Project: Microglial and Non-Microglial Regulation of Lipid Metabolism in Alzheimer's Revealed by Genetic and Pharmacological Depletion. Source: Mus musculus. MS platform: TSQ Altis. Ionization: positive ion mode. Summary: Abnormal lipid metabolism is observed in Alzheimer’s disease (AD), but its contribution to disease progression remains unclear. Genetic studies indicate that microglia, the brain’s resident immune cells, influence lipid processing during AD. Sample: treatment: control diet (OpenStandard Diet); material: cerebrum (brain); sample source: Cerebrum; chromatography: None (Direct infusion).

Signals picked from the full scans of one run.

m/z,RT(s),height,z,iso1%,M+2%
985.0,5,2.1e5,-,-,-
507.4,8,2.1e5,-,-,-
505.7,8,1.2e5,-,-,-
554.2,9,1.9e5,-,-,-
598.2,10,1.8e5,-,-,-
666.1,10,1.7e5,-,-,-
558.7,11,2.0e5,-,-,-
544.6,11,2.0e5,-,-,-
992.3,11,2.0e5,-,-,-
998.5,11,1.9e5,-,-,-
863.9,13,2.1e5,-,-,-
588.5,13,1.9e5,-,-,-
910.5,14,2.1e5,-,-,-
932.4,14,2.1e5,-,-,-
515.0,14,2.0e5,-,-,-
976.2,14,2.0e5,-,-,-
644.2,14,1.9e5,-,-,-
567.8,14,1.5e5,-,-,-
522.1,16,1.9e5,-,-,-
635.0,16,1.9e5,-,-,-
986.1,16,1.9e5,-,-,-
559.7,16,1.8e5,-,-,-
655.0,16,1.6e5,-,-,-
925.1,17,1.7e5,-,-,-
948.8,18,2.1e5,-,-,-
883.9,18,1.9e5,-,-,-
666.6,19,2.2e5,-,-,-
602.4,19,2.1e5,-,-,-
991.3,19,2.0e5,-,-,-
960.9,19,1.9e5,-,-,-
663.2,19,1.7e5,-,-,-
922.4,19,1.6e5,-,-,-
578.0,19,1.5e5,-,-,-
686.0,19,1.4e5,-,-,-
929.3,20,2.0e5,-,-,-
550.2,20,1.8e5,-,-,-
599.7,20,1.6e5,-,-,-
952.1,21,2.1e5,-,-,-
658.6,21,2.1e5,-,-,-
975.5,21,2.0e5,-,-,-
664.0,22,1.5e5,-,-,-
610.3,22,1.4e5,-,-,-
615.1,23,2.1e5,-,-,-
962.6,23,2.1e5,-,-,-
532.8,23,1.9e5,-,-,-
554.9,23,1.7e5,-,-,-
568.2,23,1.4e5,-,-,-
619.6,24,1.9e5,-,-,-
531.7,24,1.7e5,-,-,-
556.3,24,1.5e5,-,-,-
968.2,25,2.0e5,-,-,-
909.6,25,1.9e5,-,-,-
958.3,25,1.8e5,-,-,-
515.1,25,1.7e5,-,-,-
650.1,25,1.7e5,-,-,-
580.9,25,1.7e5,-,-,-
542.2,25,1.6e5,-,-,-
626.0,26,2.1e5,-,-,-
635.5,26,2.0e5,-,-,-
611.6,26,2.0e5,-,-,-
513.1,26,1.3e5,-,-,-
920.3,27,2.1e5,-,-,-
608.0,28,1.4e5,-,-,-
974.3,29,2.1e5,-,-,-
513.9,29,1.1e5,-,-,-
934.0,30,2.0e5,-,-,-
893.1,30,1.9e5,-,-,-
557.9,30,1.5e5,-,-,-
563.8,30,1.3e5,-,-,-
523.3,30,1.2e5,-,-,-
977.7,31,2.1e5,-,-,-
955.3,31,2.1e5,-,-,-
506.8,31,1.7e5,-,-,-
595.1,31,1.7e5,-,-,-
985.1,32,1.9e5,-,-,-
639.8,32,1.5e5,-,-,-
685.1,32,1.5e5,-,-,-
543.9,32,1.4e5,-,-,-
608.4,32,1.3e5,-,-,-
960.0,32,1.2e5,-,-,-
964.2,33,1.9e5,-,-,-
624.8,33,1.8e5,-,-,-
853.9,34,2.1e5,-,-,-
980.3,35,2.1e5,-,-,-
635.4,35,1.8e5,-,-,-
659.5,35,1.8e5,-,-,-
891.0,35,1.6e5,-,-,-
573.9,35,1.5e5,-,-,-
595.7,35,1.4e5,-,-,-
612.9,35,1.4e5,-,-,-
728.9,36,2.1e5,-,-,-
628.1,36,2.0e5,-,-,-
954.8,36,2.0e5,-,-,-
993.3,36,1.9e5,-,-,-
641.9,36,1.3e5,-,-,-
540.0,36,1.1e5,-,-,-
959.3,37,2.1e5,-,-,-
640.4,37,2.1e5,-,-,-
983.6,37,2.1e5,-,-,-
603.9,37,2.0e5,-,-,-
